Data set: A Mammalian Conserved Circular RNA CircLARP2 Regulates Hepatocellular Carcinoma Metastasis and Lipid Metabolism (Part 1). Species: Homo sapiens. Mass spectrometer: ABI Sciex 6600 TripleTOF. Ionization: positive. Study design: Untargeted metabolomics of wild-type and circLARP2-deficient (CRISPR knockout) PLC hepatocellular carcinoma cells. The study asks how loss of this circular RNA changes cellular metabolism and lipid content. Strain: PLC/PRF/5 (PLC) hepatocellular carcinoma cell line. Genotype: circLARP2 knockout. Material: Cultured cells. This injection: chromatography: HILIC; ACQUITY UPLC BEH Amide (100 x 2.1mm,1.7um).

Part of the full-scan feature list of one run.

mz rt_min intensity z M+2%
844.6139 12.27 2.4e6 - -
603.4945 12.27 1.7e6 1 -
1520.2347 12.28 6.5e6 1 -
1547.2542 12.28 4.1e6 - -
1213.7671 12.28 2.8e6 1 -
663.5706 12.28 1.9e6 1 -
804.5881 12.30 2.2e7 1 -
1192.8378 12.30 3.0e6 1 -
826.5700 12.30 1.9e6 1 -
780.5885 12.31 1.7e7 1 -
813.6847 12.31 1.6e7 1 15
825.6867 12.31 1.2e7 1 -
893.6799 12.31 2.9e6 1 -
629.5102 12.31 1.8e6 - -
1522.2485 12.33 6.7e6 1 -
282.2786 12.33 4.7e6 1 -
1496.2345 12.33 4.2e6 1 47
310.3097 12.33 4.1e6 1 -
1194.8498 12.33 2.1e6 - -
1171.7784 12.35 2.1e7 1 20
854.6612 12.35 1.6e7 1 14
1149.7966 12.35 1.3e7 1 36
568.5651 12.35 7.5e6 1 -
892.6767 12.35 5.3e6 - -
776.5589 12.35 5.2e6 1 -
587.5473 12.35 5.0e6 1 -
610.6231 12.35 5.0e6 1 -
613.5550 12.35 4.3e6 1 -
626.5859 12.35 4.1e6 1 -
666.6863 12.35 3.5e6 1 -
1131.7858 12.35 3.1e6 1 -
653.5488 12.35 2.5e6 1 -
609.5228 12.35 2.2e6 1 -
589.5180 12.35 2.1e6 - -
550.5550 12.35 1.9e6 - -
792.6693 12.35 1.7e6 - -
279.2312 12.35 1.6e6 - -
630.6171 12.36 2.4e7 1 10
627.5335 12.36 1.4e7 1 -
649.5145 12.36 9.6e6 1 -
954.7223 12.36 4.9e6 1 -
311.2361 12.36 2.9e6 - -
612.6066 12.36 2.8e6 - -
613.6099 12.36 1.8e6 - -
788.6688 12.37 1.9e6 - -
1116.7749 12.39 1.9e7 1 25
644.5600 12.39 7.3e6 1 11
972.7335 12.39 3.2e6 1 32
672.5903 12.39 2.7e6 - -
1524.2566 12.39 2.6e6 - -
1179.8444 12.39 2.5e6 1 -
648.6266 12.39 2.2e6 1 -
518.5287 12.39 1.8e6 - -
670.5751 12.39 1.6e6 - -
1550.2741 12.40 4.8e6 1 -
264.2680 12.40 4.5e6 - -
876.6829 12.40 4.1e6 - -
646.6113 12.40 3.8e6 1 -
1572.2630 12.40 3.6e6 1 69
828.5895 12.40 1.7e6 - -
269.2104 12.42 2.0e6 - -
666.5828 12.42 1.9e6 - -
675.5305 12.42 1.7e6 - -
821.6176 12.43 2.7e6 - -
631.5649 12.44 2.3e7 1 12
1108.7700 12.44 2.2e7 1 23
604.6016 12.44 9.1e6 1 9
1548.2671 12.44 8.9e6 1 -
1090.7595 12.44 8.5e6 1 17
812.6492 12.44 5.8e6 - -
1547.2247 12.44 2.5e6 - -
686.5707 12.44 2.5e6 1 -
665.5856 12.44 2.1e6 - -
1361.8613 12.44 1.7e6 1 -
1470.9379 12.44 1.7e6 - -
1569.2017 12.44 1.6e6 - -
812.5887 12.45 6.9e6 1 -
860.6507 12.45 5.2e6 1 -
877.6864 12.45 2.1e6 - -
1130.7520 12.47 1.4e7 1 27
794.5649 12.47 5.3e6 1 -
649.5395 12.47 2.5e6 1 -
341.3044 12.47 2.1e6 - -
691.5256 12.47 1.7e6 - -
928.7059 12.47 1.6e6 - -
916.6771 12.48 1.9e7 1 -
872.6486 12.48 9.1e6 1 -
846.6331 12.48 6.0e6 1 -
938.6585 12.48 2.2e6 1 -
737.5442 12.48 2.0e6 1 -
760.6200 12.50 8.9e6 1 -
620.5965 12.50 2.8e6 1 -
588.5705 12.50 2.4e6 - -
562.5548 12.51 8.3e6 1 -
810.5965 12.51 3.0e6 - -
602.5473 12.51 2.7e6 - -
580.5652 12.51 2.1e6 1 -
787.6379 12.53 5.5e6 - -
942.6918 12.53 2.3e6 1 -
808.5789 12.53 1.9e6 1 -
890.6611 12.54 6.2e6 1 -
794.6411 12.54 5.6e6 1 -
782.5644 12.54 3.9e6 1 -
726.5396 12.54 3.9e6 1 -
836.6133 12.54 2.3e6 - -
1434.1242 12.54 1.9e6 - -
822.6326 12.55 2.6e7 1 -
622.6119 12.55 1.2e7 1 10
778.6532 12.55 9.4e6 - -
563.5374 12.55 3.2e6 1 -
364.2603 12.55 3.2e6 - -
1504.2031 12.55 2.5e6 1 -
367.3200 12.56 4.6e6 1 -
568.5657 12.56 3.6e6 1 -
838.6060 12.56 2.2e6 1 -
1482.1212 12.56 2.1e6 1 52
768.5222 12.56 1.9e6 1 -
490.3283 12.56 1.7e6 - -
616.6011 12.57 4.3e6 1 13
797.6670 12.57 3.6e6 - -
820.6553 12.57 2.5e6 - -
1435.1278 12.57 1.8e6 - -
651.5521 12.59 2.2e7 1 9
786.6361 12.59 1.8e7 - -
611.5598 12.59 9.4e6 1 -
674.6277 12.59 8.9e6 1 -
666.6382 12.59 8.2e6 1 10
828.6856 12.59 7.4e6 1 15
798.5980 12.59 6.9e6 1 -
779.6574 12.59 5.5e6 1 -
619.5649 12.59 4.6e6 1 -
294.3149 12.59 3.3e6 1 -
778.5705 12.59 3.2e6 1 -
657.5805 12.59 2.7e6 1 -
810.6805 12.59 2.2e6 - -
646.5953 12.59 2.1e6 - -
831.6933 12.59 1.7e6 - -
752.5550 12.60 2.1e7 1 -
648.5185 12.60 1.4e7 1 16
1460.1397 12.60 1.3e7 1 47
614.5861 12.60 5.4e6 1 -
462.2970 12.60 4.6e6 1 -
1530.2196 12.60 4.1e6 1 59
667.5261 12.60 3.7e6 1 -
677.5683 12.60 2.0e6 1 -
632.5971 12.60 1.7e6 - -
339.2888 12.61 1.3e7 - -
392.2915 12.61 1.2e7 1 -
944.7082 12.61 3.3e6 1 -
641.4169 12.61 2.6e6 - -
1486.1550 12.61 2.2e6 1 72
1347.8491 12.61 2.2e6 1 -
654.5780 12.61 2.1e6 - -
770.6482 12.61 2.0e6 1 -
1490.1515 12.61 1.9e6 1 -
308.2939 12.61 1.7e6 - -
880.6771 12.61 1.5e6 - -
1510.1518 12.61 1.5e6 1 -
780.5884 12.62 1.4e7 1 -
625.4424 12.62 1.2e7 1 14
1227.8973 12.62 3.5e6 1 -
752.6372 12.62 2.8e6 1 -
1325.8646 12.62 2.2e6 - -
393.2263 12.62 2.1e6 - -
1010.6884 12.62 2.0e6 - -
603.4608 12.63 1.8e7 1 9
1702.3019 12.63 4.6e6 1 56
640.6223 12.63 2.3e6 - -
1017.7896 12.63 2.1e6 1 -
612.6068 12.65 7.8e6 - -
648.6275 12.65 6.6e6 1 -
591.4950 12.65 3.5e6 - -
812.6130 12.65 3.2e6 - -
789.6571 12.65 2.9e6 - -
1565.2311 12.65 2.4e6 - -
1543.2496 12.66 1.1e7 1 56
862.6663 12.66 6.7e6 1 -
1613.3281 12.66 6.1e6 1 39
1638.3472 12.67 4.1e6 1 -
1587.3089 12.67 2.9e6 1 -
264.2681 12.69 1.3e7 1 -
706.5741 12.69 5.4e6 - -
613.6101 12.69 3.2e6 - -
551.5026 12.70 6.0e6 1 -
1648.3439 12.70 5.1e6 1 60
832.6545 12.70 5.0e6 2 -
1637.8473 12.70 4.6e6 1 -
426.3178 12.70 2.1e6 - -
795.6727 12.71 1.4e7 1 21
1655.3386 12.71 9.0e6 1 84
968.7005 12.71 2.6e6 - -
203.5419 12.71 2.0e6 - -
604.6014 12.73 2.2e7 1 11
833.6584 12.73 3.9e6 - -
586.5911 12.73 3.5e6 - -
707.5773 12.73 2.5e6 - -
565.5542 12.73 2.0e6 - -
928.7071 12.74 2.2e7 1 21
851.6351 12.74 9.6e6 1 -
1569.2658 12.74 4.1e6 1 -
226.1195 12.74 3.9e6 - -
217.8557 12.74 2.7e6 - -
1630.3252 12.76 1.5e7 1 21
364.2603 12.76 2.4e6 - -
591.4950 12.76 2.4e6 - -
769.6563 12.78 8.7e6 1 -
1604.3069 12.78 6.4e6 1 -
615.5693 12.78 6.0e6 1 -
1622.3236 12.78 1.9e6 1 -
1574.3311 12.80 1.0e7 1 63
733.5881 12.80 6.8e6 1 -
591.5698 12.80 5.6e6 1 -
662.5706 12.80 5.5e6 1 -
393.3354 12.80 3.2e6 - -
876.6820 12.80 2.9e6 - -
846.6239 12.80 2.7e6 - -
820.1500 12.80 1.8e6 - -
747.5715 12.80 1.5e6 - -
313.2730 12.81 2.3e7 1 -
892.6767 12.81 1.7e7 1 19
782.6043 12.81 1.4e7 1 -
825.6191 12.81 7.5e6 1 -
918.6926 12.81 5.6e6 1 -
341.3046 12.81 5.4e6 - -
854.6009 12.81 3.0e6 - -
629.5486 12.81 2.9e6 - -
1136.8014 12.81 2.9e6 - -
1110.7875 12.81 2.0e6 - -
838.6280 12.82 2.2e7 1 -
612.5550 12.82 1.9e7 1 12
866.6555 12.82 6.8e6 - -
851.6755 12.82 6.1e6 - -
750.5759 12.82 2.8e6 - -
719.5762 12.82 2.8e6 - -
667.5262 12.82 2.7e6 - -
1405.1730 12.82 2.2e6 - -
311.2572 12.82 2.1e6 - -
734.5654 12.82 1.8e6 - -
1596.2974 12.82 1.7e6 - -
839.6989 12.84 2.4e7 1 15
633.4842 12.84 4.9e6 1 -
1213.0367 12.84 3.4e6 - -
611.5597 12.84 3.3e6 - -
1430.1846 12.84 2.7e6 1 -
1212.0323 12.84 2.5e6 - -
575.5007 12.84 2.4e6 - -
823.6374 12.84 1.7e6 - -
820.6563 12.85 8.2e6 - -
1238.0469 12.85 4.1e6 - -
1163.8114 12.85 3.1e6 1 -
651.5529 12.85 3.1e6 - -
867.6620 12.86 2.6e6 - -
621.5443 12.86 2.2e6 - -
764.6419 12.86 2.0e6 - -
659.4998 12.88 8.7e6 1 18
861.6822 12.88 4.0e6 - -
1185.7941 12.88 2.8e6 - -
1264.0637 12.88 2.5e6 1 40
1148.8013 12.88 1.9e6 - -
994.7149 12.89 4.4e6 1 -
821.6594 12.89 4.0e6 - -
822.6322 12.89 3.2e6 - -
666.6015 12.89 2.4e6 1 -
864.6431 12.92 2.2e7 1 -
890.6591 12.92 1.0e7 1 -
787.6049 12.92 6.0e6 - -
759.6071 12.92 3.3e6 - -
552.5706 12.92 3.3e6 1 -
1456.2033 12.92 2.7e6 1 55
768.5869 12.92 2.3e6 1 -
808.5807 12.92 2.2e6 - -
841.6427 12.92 1.9e6 - -
833.1586 12.92 1.7e6 - -
851.6356 12.94 1.1e7 1 28
812.6517 12.94 8.3e6 - -
1626.3611 12.94 4.8e6 1 -
776.5975 12.94 4.5e6 1 -
903.6518 12.94 3.0e6 1 -
784.6167 12.94 2.8e6 - -
880.6178 12.94 2.6e6 - -
900.6826 12.94 2.6e6 1 -
771.6379 12.94 2.4e6 - -
1648.3422 12.94 2.1e6 1 -
828.6744 12.94 2.1e6 - -
617.5856 12.94 2.1e6 1 -
1122.7856 12.98 6.4e6 1 28
1144.7674 12.98 4.5e6 1 34
618.6166 12.98 2.9e6 1 -
1104.7752 12.98 2.3e6 1 42
874.6668 12.99 2.0e7 1 -
789.6569 12.99 9.9e6 1 -
782.5655 12.99 3.7e6 1 -
896.6489 12.99 3.6e6 - -
848.6508 12.99 3.4e6 1 -
766.5707 12.99 1.9e6 - -
864.6835 13.00 4.2e6 1 21
677.5435 13.00 1.8e6 1 -
778.5699 13.00 1.7e6 - -
365.3044 13.00 1.6e6 - -
748.5819 13.00 1.5e6 1 -
669.5418 13.02 5.5e6 1 12
601.5159 13.02 2.2e6 - -
634.6123 13.03 7.3e6 1 14
996.7308 13.03 6.2e6 1 22
658.5522 13.03 2.5e6 1 -
805.6491 13.03 2.0e6 - -
674.6042 13.03 1.6e6 1 -
650.6430 13.04 6.4e6 1 10
584.5755 13.04 5.8e6 1 -
1496.9553 13.04 2.6e6 1 42
629.5498 13.04 2.0e6 - -
620.5965 13.06 2.0e7 1 10
974.7483 13.06 8.0e6 1 21
236.2368 13.06 3.8e6 1 -
758.5676 13.06 3.5e6 - -
796.5813 13.06 3.0e6 - -
1236.1528 13.06 2.5e6 1 -
664.5863 13.06 2.0e6 1 -
608.5963 13.06 1.7e6 1 -
774.5989 13.07 2.5e7 1 -
616.5627 13.07 1.9e7 1 8
594.5810 13.07 1.8e7 1 10
848.6358 13.07 1.2e7 1 103
633.5802 13.07 1.0e7 1 9
824.6517 13.07 6.5e6 1 -
789.6185 13.07 5.8e6 - -
804.6461 13.07 4.6e6 - -
895.6963 13.07 4.3e6 - -
709.6110 13.07 2.8e6 1 -
677.5723 13.07 2.4e6 1 -
1365.8945 13.07 1.9e6 1 45
632.5337 13.07 1.7e6 1 -
264.2680 13.08 2.5e7 1 -
612.6066 13.08 1.5e7 1 14
800.6141 13.08 1.5e7 1 19
744.5880 13.08 1.1e7 1 -
648.6254 13.08 1.1e7 1 -
1642.3364 13.08 9.3e6 1 68
855.7382 13.08 8.6e6 1 18
948.7328 13.08 6.9e6 1 23
659.5959 13.08 6.4e6 1 -
558.5600 13.08 5.3e6 1 -
624.6280 13.08 5.0e6 1 12
970.7148 13.08 2.8e6 1 -
600.6066 13.08 1.9e6 - -
655.5649 13.08 1.7e6 - -
894.6340 13.08 1.6e6 1 -
282.2785 13.09 3.8e6 1 -
1426.2371 13.09 2.5e6 1 71
466.4977 13.09 2.1e6 1 -
944.7103 13.09 1.6e6 1 -
782.6042 13.12 6.0e6 1 -
1136.8018 13.12 3.1e6 1 45
1648.3590 13.12 2.8e6 1 32
633.6310 13.12 2.8e6 1 -
902.6977 13.13 6.4e6 1 15
1616.3208 13.13 5.9e6 1 54
733.5563 13.13 3.6e6 - -
1621.3459 13.13 2.9e6 1 -
1118.7902 13.13 2.6e6 1 -
683.5956 13.13 2.4e6 1 -
703.5746 13.13 1.5e6 1 -
1361.8627 13.15 2.0e7 1 35
506.4713 13.15 6.5e6 1 -
1321.8696 13.15 3.5e6 1 -
1478.2691 13.15 2.5e6 1 66
830.7261 13.15 2.1e6 - -
1356.9070 13.15 1.8e6 1 -
463.4474 13.16 1.7e7 1 -
610.5909 13.16 1.3e7 1 -
824.6140 13.16 9.4e6 1 -
586.5909 13.16 7.2e6 1 15
622.6107 13.16 6.0e6 1 -
1314.1993 13.16 5.5e6 1 38
691.6718 13.16 3.8e6 - -
690.6496 13.16 3.3e6 - -
918.6934 13.16 2.9e6 1 -
692.6749 13.16 2.9e6 - -
795.6078 13.16 1.6e6 - -
262.2524 13.18 1.4e7 1 -
788.6137 13.18 1.2e7 - -
986.7486 13.18 4.9e6 1 19
1452.2518 13.18 4.5e6 1 44
1590.3048 13.18 3.6e6 1 59
644.6326 13.18 2.4e6 1 -
280.2629 13.18 2.2e6 - -
652.6224 13.18 1.9e6 1 -
598.5910 13.18 1.6e6 - -
684.5682 13.18 3.9e6 1 -
968.7371 13.18 2.7e6 1 -
1008.7305 13.18 2.3e6 1 -
269.2106 13.18 2.1e6 1 -
811.6639 13.20 2.0e7 1 -
830.6620 13.20 1.9e7 1 -
894.6927 13.20 8.7e6 - -
1288.1841 13.20 4.7e6 1 45
823.6279 13.20 4.7e6 - -
826.6273 13.20 3.8e6 - -
814.6291 13.20 3.2e6 - -
794.6042 13.20 2.6e6 - -
